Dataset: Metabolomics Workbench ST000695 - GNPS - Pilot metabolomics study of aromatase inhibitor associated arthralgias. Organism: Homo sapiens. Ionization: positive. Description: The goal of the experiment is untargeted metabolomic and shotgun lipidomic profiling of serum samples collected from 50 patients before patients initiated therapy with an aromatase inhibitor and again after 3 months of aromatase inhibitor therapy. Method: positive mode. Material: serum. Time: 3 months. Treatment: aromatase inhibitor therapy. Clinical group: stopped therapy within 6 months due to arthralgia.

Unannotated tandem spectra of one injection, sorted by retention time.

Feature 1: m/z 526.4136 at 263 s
* 87.047 = 0.04
* 89.061 = 0.04
* 133.065 = 0.10
* 133.085 = 0.08
* 177.091 = 0.59
* 177.112 = 0.04
* 327.177 = 0.12
* 327.198 = 0.25
* 526.416 = 1.00

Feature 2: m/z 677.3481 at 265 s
* 59.063 = 0.10
* 184.071 = 0.01
* 339.340 = 0.03
* 573.030 = 0.03
* 617.185 = 0.02
* 660.444 = 0.05
* 677.343 = 1.00

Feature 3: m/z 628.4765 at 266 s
* 119.085 = 0.03
* 133.066 = 0.02
* 177.091 = 0.30
* 223.064 = 0.04
* 267.000 = 0.03
* 281.052 = 0.02
* 291.177 = 0.02
* 341.012 = 0.03
* 355.072 = 0.08
* 371.100 = 0.11
* 415.252 = 0.05
* 445.117 = 0.03
* 467.365 = 0.02
* 485.346 = 0.04
* 611.431 = 0.15
* 611.475 = 0.03
* 611.499 = 0.02
* 628.482 = 1.00

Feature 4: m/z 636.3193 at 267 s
* 563.225 = 0.04
* 589.283 = 0.14
* 619.297 = 1.00

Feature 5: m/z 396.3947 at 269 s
* 59.063 = 1.00
* 101.060 = 0.09
* 149.023 = 0.38
* 249.076 = 0.04
* 261.150 = 0.05
* 379.212 = 0.17
* 379.311 = 0.04
* 396.393 = 0.38

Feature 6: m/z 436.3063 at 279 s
* 149.023 = 0.20
* 374.274 = 0.12
* 376.288 = 0.34
* 391.282 = 0.05
* 393.044 = 0.04
* 394.297 = 0.10
* 418.153 = 0.04
* 419.165 = 1.00
* 419.315 = 0.25
* 436.308 = 0.80

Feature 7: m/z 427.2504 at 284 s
* 164.986 = 0.11
* 178.999 = 0.16
* 194.995 = 0.04
* 211.002 = 0.03
* 219.036 = 0.03
* 247.062 = 0.08
* 263.060 = 0.02
* 307.219 = 0.03
* 410.408 = 0.06
* 427.252 = 1.00

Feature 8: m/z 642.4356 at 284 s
* 119.087 = 0.10
* 223.051 = 0.09
* 239.236 = 0.13
* 279.113 = 0.08
* 385.294 = 0.27
* 453.111 = 0.08
* 456.131 = 0.09
* 487.338 = 0.12
* 505.348 = 0.51
* 509.186 = 0.34
* 512.185 = 0.15
* 513.202 = 0.08
* 569.265 = 0.14
* 621.295 = 0.22
* 621.318 = 0.10
* 625.322 = 0.84
* 625.407 = 1.00
* 642.435 = 0.72

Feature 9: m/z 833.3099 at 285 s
* 195.035 = 0.14
* 195.120 = 0.05
* 212.149 = 0.10
* 213.084 = 0.19
* 213.119 = 0.22
* 219.175 = 0.32
* 355.077 = 0.19
* 356.066 = 0.12
* 417.152 = 1.00
* 417.172 = 0.50
* 524.289 = 0.23
* 592.271 = 0.24
* 643.274 = 0.25
* 648.331 = 0.67
* 770.505 = 0.44
* 773.234 = 0.37

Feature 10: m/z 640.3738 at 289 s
* 336.181 = 0.04
* 454.127 = 0.06
* 455.130 = 0.07
* 510.190 = 0.18
* 511.192 = 0.31
* 566.251 = 0.08
* 567.255 = 0.29
* 622.314 = 0.07
* 623.315 = 1.00

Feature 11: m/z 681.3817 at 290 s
* 335.177 = 0.04
* 453.124 = 0.07
* 509.187 = 0.26
* 565.248 = 0.20
* 621.311 = 1.00

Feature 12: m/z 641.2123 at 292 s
* 511.191 = 0.10
* 512.194 = 0.14
* 567.253 = 0.05
* 568.255 = 0.14
* 623.316 = 0.11
* 624.320 = 1.00

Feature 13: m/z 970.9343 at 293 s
* 509.182 = 0.07
* 565.248 = 0.12
* 621.309 = 1.00
* 622.320 = 0.06
* 638.339 = 0.26
* 660.902 = 0.05
* 683.240 = 0.17
* 970.943 = 0.19

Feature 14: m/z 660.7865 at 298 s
* 184.072 = 0.11
* 335.172 = 0.10
* 387.232 = 0.09
* 453.120 = 0.06
* 509.186 = 0.16
* 565.228 = 0.11
* 565.256 = 0.15
* 600.433 = 0.36
* 601.426 = 0.12
* 621.309 = 0.54
* 624.231 = 0.09
* 624.260 = 0.07
* 625.485 = 0.22
* 627.168 = 0.30
* 643.446 = 0.11
* 643.530 = 0.06
* 652.269 = 0.57
* 660.786 = 1.00

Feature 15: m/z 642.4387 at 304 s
* 105.070 = 0.12
* 385.296 = 0.06
* 505.352 = 0.06
* 625.406 = 1.00
* 642.436 = 0.39

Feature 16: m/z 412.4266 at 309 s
* 59.063 = 0.98
* 87.047 = 0.11
* 100.112 = 0.11
* 117.092 = 0.08
* 150.023 = 0.07
* 217.016 = 0.07
* 218.020 = 0.14
* 228.228 = 0.11
* 232.981 = 0.25
* 233.166 = 0.17
* 250.993 = 0.11
* 293.006 = 0.19
* 310.983 = 0.07
* 352.044 = 0.32
* 367.380 = 0.07
* 395.264 = 0.75
* 395.387 = 0.20
* 412.425 = 1.00

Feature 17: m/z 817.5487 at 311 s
* 163.112 = 0.09
* 179.107 = 0.06
* 219.175 = 0.28
* 364.182 = 0.06
* 470.229 = 0.11
* 503.289 = 0.06
* 526.285 = 0.12
* 576.269 = 0.13
* 632.332 = 0.25
* 638.448 = 0.03
* 688.399 = 0.68
* 697.519 = 0.07
* 713.479 = 0.04
* 744.457 = 0.28
* 757.548 = 0.03
* 800.520 = 0.16
* 817.548 = 1.00

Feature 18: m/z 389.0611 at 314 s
* 116.968 = 0.26
* 195.036 = 1.00
* 371.056 = 0.19

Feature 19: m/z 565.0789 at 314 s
* 195.036 = 0.34
* 311.000 = 0.04
* 329.005 = 0.13
* 371.054 = 1.00

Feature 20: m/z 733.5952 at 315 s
* 184.072 = 0.24
* 675.537 = 1.00

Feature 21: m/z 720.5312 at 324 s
* 184.074 = 0.09
* 461.780 = 0.04
* 500.486 = 0.08
* 518.495 = 0.11
* 621.343 = 0.43
* 680.431 = 0.04
* 690.971 = 0.04
* 691.009 = 0.07
* 703.461 = 0.02
* 720.538 = 1.00

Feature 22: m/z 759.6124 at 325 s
* 184.073 = 0.30
* 701.560 = 1.00

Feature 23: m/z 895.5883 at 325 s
* 184.074 = 0.21
* 701.559 = 1.00
* 895.587 = 0.14

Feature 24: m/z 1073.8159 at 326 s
* 540.482 = 0.07
* 664.460 = 0.12
* 723.542 = 1.00
* 724.539 = 0.08
* 1073.816 = 0.59

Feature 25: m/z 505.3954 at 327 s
* 59.063 = 0.43
* 195.032 = 0.09
* 371.297 = 0.03
* 391.358 = 0.06
* 408.352 = 0.10
* 444.969 = 0.03
* 444.979 = 0.07
* 444.988 = 0.13
* 445.369 = 0.03
* 488.364 = 0.03
* 503.793 = 0.05
* 505.396 = 1.00

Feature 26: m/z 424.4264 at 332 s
* 59.062 = 1.00
* 101.060 = 0.08
* 133.085 = 0.08
* 149.022 = 0.13
* 162.949 = 0.10
* 177.110 = 0.06
* 195.035 = 0.13
* 230.250 = 0.19
* 239.150 = 0.31
* 250.249 = 0.10
* 279.165 = 0.08
* 355.252 = 0.27
* 364.196 = 0.14
* 364.259 = 0.70
* 373.266 = 0.05
* 407.264 = 0.05
* 407.339 = 0.13
* 424.428 = 0.42

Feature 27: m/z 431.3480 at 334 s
* 116.970 = 0.21
* 134.978 = 0.08
* 151.076 = 0.13
* 152.988 = 0.06
* 165.047 = 0.05
* 165.091 = 0.22
* 166.094 = 0.18
* 167.069 = 0.23
* 167.098 = 0.13
* 179.067 = 0.06
* 179.101 = 0.05
* 195.035 = 0.74
* 207.102 = 0.12
* 237.085 = 1.00
* 305.217 = 0.05
* 319.232 = 0.05
* 403.348 = 0.08
* 413.364 = 0.06

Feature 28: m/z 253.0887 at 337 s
* 59.063 = 0.44
* 116.968 = 0.73
* 134.978 = 0.06
* 195.036 = 1.00
* 253.088 = 0.13

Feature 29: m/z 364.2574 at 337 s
* 59.062 = 0.04
* 162.946 = 0.03
* 170.129 = 0.09
* 205.125 = 0.07
* 250.255 = 0.08
* 328.232 = 0.04
* 329.253 = 0.13
* 347.286 = 0.36
* 355.247 = 0.09
* 355.264 = 0.14
* 364.258 = 1.00

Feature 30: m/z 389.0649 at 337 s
* 116.968 = 0.28
* 195.036 = 1.00
* 371.055 = 0.19
* 389.066 = 0.07

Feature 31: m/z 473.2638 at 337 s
* 59.062 = 0.26
* 59.071 = 0.06
* 116.968 = 0.15
* 195.036 = 0.68
* 232.984 = 0.05
* 237.079 = 0.16
* 279.086 = 0.25
* 279.108 = 0.03
* 413.250 = 0.16
* 473.269 = 1.00

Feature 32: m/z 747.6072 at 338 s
* 184.073 = 0.56
* 689.555 = 0.81
* 747.602 = 1.00

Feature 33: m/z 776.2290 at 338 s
* 184.073 = 0.56
* 185.074 = 0.08
* 223.063 = 0.16
* 281.051 = 0.13
* 341.017 = 0.17
* 355.067 = 0.32
* 371.102 = 0.47
* 429.094 = 0.33
* 445.122 = 0.27
* 503.118 = 0.16
* 519.136 = 0.09
* 571.460 = 0.07
* 593.456 = 1.00
* 717.447 = 0.93
* 741.207 = 0.08
* 754.513 = 0.07
* 754.542 = 0.08
* 776.233 = 0.88

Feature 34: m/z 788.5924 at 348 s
* 184.074 = 0.16
* 730.538 = 1.00
* 788.593 = 0.26

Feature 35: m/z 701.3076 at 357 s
* 184.072 = 1.00
* 684.471 = 0.09

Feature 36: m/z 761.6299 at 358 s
* 184.073 = 0.27
* 703.574 = 1.00
* 761.624 = 0.13

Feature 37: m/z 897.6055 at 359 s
* 184.073 = 0.18
* 703.575 = 1.00
* 897.599 = 0.18

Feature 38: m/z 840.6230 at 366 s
* 184.074 = 0.15
* 782.570 = 1.00
* 840.621 = 0.17

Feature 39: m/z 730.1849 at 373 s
* 184.073 = 1.00
* 185.076 = 0.09

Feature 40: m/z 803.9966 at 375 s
* 184.073 = 0.55
* 185.077 = 0.05
* 782.567 = 1.00
* 783.570 = 0.98
* 784.576 = 0.31

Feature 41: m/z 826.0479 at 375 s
* 184.072 = 0.15
* 367.197 = 0.02
* 478.329 = 0.08
* 550.340 = 0.11
* 551.336 = 0.03
* 697.936 = 0.03
* 782.568 = 0.02
* 786.440 = 0.04
* 786.483 = 0.03
* 806.559 = 0.13
* 806.594 = 0.04
* 807.572 = 0.18
* 807.692 = 0.03
* 808.591 = 0.04
* 809.557 = 0.02
* 809.616 = 0.06
* 810.613 = 0.02
* 826.044 = 1.00

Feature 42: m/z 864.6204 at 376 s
* 184.073 = 0.10
* 806.569 = 1.00
* 864.622 = 0.15

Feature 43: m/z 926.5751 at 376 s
* 184.072 = 0.11
* 732.549 = 1.00
* 926.584 = 0.24

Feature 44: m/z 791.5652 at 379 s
* 184.074 = 0.27
* 758.569 = 0.08
* 759.573 = 0.06
* 782.570 = 1.00
* 783.573 = 0.84

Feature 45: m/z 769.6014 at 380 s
* 579.533 = 0.11
* 580.537 = 1.00
* 752.549 = 0.06
* 758.566 = 0.11

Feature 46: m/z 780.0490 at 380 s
* 184.073 = 0.45
* 185.077 = 0.05
* 758.567 = 0.70
* 759.571 = 1.00
* 760.573 = 0.46

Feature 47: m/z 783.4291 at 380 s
* 125.000 = 0.06
* 184.073 = 1.00
* 185.076 = 0.38
* 781.056 = 0.12

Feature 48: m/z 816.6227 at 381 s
* 184.073 = 0.14
* 758.570 = 1.00
* 816.616 = 0.17

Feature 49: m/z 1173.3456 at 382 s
* 184.073 = 0.10
* 758.567 = 0.52
* 759.569 = 0.18
* 780.545 = 0.14
* 782.566 = 1.00
* 783.574 = 0.17
* 804.545 = 0.10
* 805.557 = 0.06
* 806.565 = 0.29
* 807.561 = 0.05
* 1173.330 = 0.10

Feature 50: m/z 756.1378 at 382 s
* 125.001 = 0.05
* 184.073 = 1.00
* 185.077 = 0.05

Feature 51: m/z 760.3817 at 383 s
* 125.000 = 0.05
* 184.073 = 1.00
* 185.076 = 0.48
* 186.078 = 0.22
* 758.133 = 0.09

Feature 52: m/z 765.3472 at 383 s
* 579.534 = 0.19
* 580.537 = 0.15
* 623.502 = 0.10
* 624.505 = 1.00

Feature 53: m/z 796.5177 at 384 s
* 162.955 = 0.09
* 184.073 = 0.89
* 737.452 = 1.00
* 759.574 = 0.04
* 793.986 = 0.06

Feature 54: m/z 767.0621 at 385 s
* 184.073 = 0.19
* 758.567 = 1.00
* 759.571 = 0.14

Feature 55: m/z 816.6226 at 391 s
* 184.073 = 0.14
* 758.568 = 1.00
* 816.612 = 0.23

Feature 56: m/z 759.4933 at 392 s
* 125.000 = 0.05
* 184.073 = 1.00
* 185.076 = 0.37
* 757.131 = 0.10

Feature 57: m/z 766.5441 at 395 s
* 184.074 = 1.00
* 339.290 = 0.06
* 526.328 = 0.04
* 625.519 = 0.82
* 731.605 = 0.05

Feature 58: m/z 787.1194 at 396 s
* 184.074 = 1.00
* 185.077 = 0.27
* 186.078 = 0.13
* 772.583 = 0.19
* 784.584 = 0.20

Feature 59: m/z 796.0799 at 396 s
* 184.073 = 1.00
* 623.500 = 0.07
* 624.503 = 0.05
* 747.490 = 0.09
* 748.496 = 0.05
* 766.572 = 0.15
* 784.580 = 0.56
* 785.582 = 0.55
* 786.594 = 0.05
* 796.069 = 0.12

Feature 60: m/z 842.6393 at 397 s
* 184.074 = 0.11
* 784.584 = 1.00
* 842.639 = 0.14
